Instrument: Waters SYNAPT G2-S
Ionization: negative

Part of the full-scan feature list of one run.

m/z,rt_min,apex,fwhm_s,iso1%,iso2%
573.162,7.63,1.4e4,4,-,-
581.154,7.63,1.2e4,7,28,-
435.077,7.63,1.2e4,8,-,-
427.033,7.63,8.2e3,6,-,-
229.017,7.63,7.8e3,7,-,-
221.085,7.63,7.3e3,10,-,-
292.048,7.63,7.1e3,5,-,-
411.040,7.63,6.6e3,6,-,-
199.097,7.63,6.2e3,7,-,-
416.157,7.63,6.0e3,4,-,-
344.117,7.63,5.9e3,9,-,-
513.139,7.63,5.3e3,4,-,-
473.150,7.63,4.9e3,7,-,-
230.056,7.63,4.7e3,4,-,-
155.107,7.63,3.9e3,4,-,-
688.293,7.63,3.9e3,7,-,-
583.079,7.63,3.3e3,15,-,-
463.126,7.64,2.9e4,5,31,-
261.044,7.64,1.9e4,8,-,-
471.284,7.64,1.7e4,4,-,-
305.064,7.64,1.2e4,5,-,-
493.246,7.64,9.4e3,8,-,-
417.167,7.64,7.3e3,4,-,-
571.146,7.64,7.0e3,9,-,-
404.082,7.64,6.8e3,7,-,-
239.091,7.64,5.5e3,5,-,-
485.240,7.64,4.6e3,7,-,-
585.129,7.64,3.8e3,23,-,-
294.019,7.64,3.7e3,6,-,-
295.013,7.64,3.6e3,4,-,-
789.232,7.64,3.5e3,5,-,-
391.108,7.66,2.6e4,4,-,-
308.078,7.66,2.3e4,4,-,-
447.190,7.66,2.1e4,5,-,-
505.172,7.66,1.8e4,7,33,-
363.182,7.66,1.6e4,5,-,-
317.107,7.66,1.5e4,11,-,-
228.124,7.66,1.5e4,4,-,-
379.213,7.66,1.2e4,4,-,-
266.107,7.66,1.2e4,5,-,-
667.265,7.66,9.7e3,7,-,-
413.056,7.66,8.8e3,14,-,-
611.165,7.66,8.3e3,6,-,-
559.241,7.66,7.5e3,7,-,-
398.140,7.66,7.0e3,4,-,-
425.146,7.66,6.8e3,4,-,-
333.192,7.66,6.2e3,10,-,-
328.140,7.66,4.9e3,4,-,-
304.123,7.66,3.9e3,6,-,-
376.143,7.68,2.3e4,7,-,-
717.205,7.68,2.2e4,6,38,-
703.189,7.68,2.1e4,7,33,-
320.120,7.68,2.0e4,14,-,-
175.097,7.68,1.7e4,4,-,-
447.131,7.68,1.5e4,7,28,-
334.134,7.68,1.2e4,7,-,-
535.148,7.68,9.5e3,6,-,-
521.166,7.68,8.4e3,11,-,-
403.000,7.68,7.3e3,6,-,-
281.061,7.68,6.8e3,4,-,-
436.076,7.68,6.4e3,7,-,-
397.113,7.68,5.2e3,10,-,-
302.148,7.68,5.2e3,4,-,-
467.230,7.68,5.1e3,7,-,-
327.088,7.68,5.0e3,5,-,-
289.166,7.68,4.8e3,10,-,-
375.212,7.68,4.4e3,5,-,-
767.248,7.68,4.3e3,6,-,-
394.155,7.68,4.1e3,10,-,-
195.066,7.68,3.7e3,4,-,-
376.182,7.68,3.6e3,6,-,-
569.208,7.68,3.6e3,5,-,-
543.203,7.70,3.0e4,5,-,-
372.149,7.70,2.7e4,9,-,-
517.139,7.70,2.3e4,10,29,-
366.114,7.70,1.7e4,4,-,-
549.232,7.70,1.1e4,6,-,-
248.006,7.70,1.0e4,8,-,-
545.199,7.70,9.7e3,4,-,-
495.150,7.70,9.3e3,7,-,-
374.210,7.70,8.2e3,11,-,-
437.181,7.70,7.9e3,8,-,-
497.277,7.70,7.1e3,4,-,-
680.332,7.70,6.7e3,4,-,-
595.169,7.70,6.3e3,5,-,-
318.104,7.70,5.4e3,14,-,-
185.118,7.70,4.5e3,4,-,-
317.142,7.70,3.5e3,7,-,-
107.049,7.70,3.4e3,5,-,-
380.176,7.71,3.0e4,5,-,-
237.124,7.71,2.6e4,4,-,-
303.097,7.71,2.0e4,4,-,-
403.162,7.71,1.6e4,6,-,-
301.148,7.71,1.4e4,15,-,-
421.061,7.71,1.4e4,6,-,-
346.131,7.71,1.1e4,8,-,-
525.272,7.71,1.1e4,7,36,-
527.287,7.71,8.8e3,4,-,-
323.081,7.71,8.4e3,9,-,-
651.196,7.71,8.3e3,8,-,-
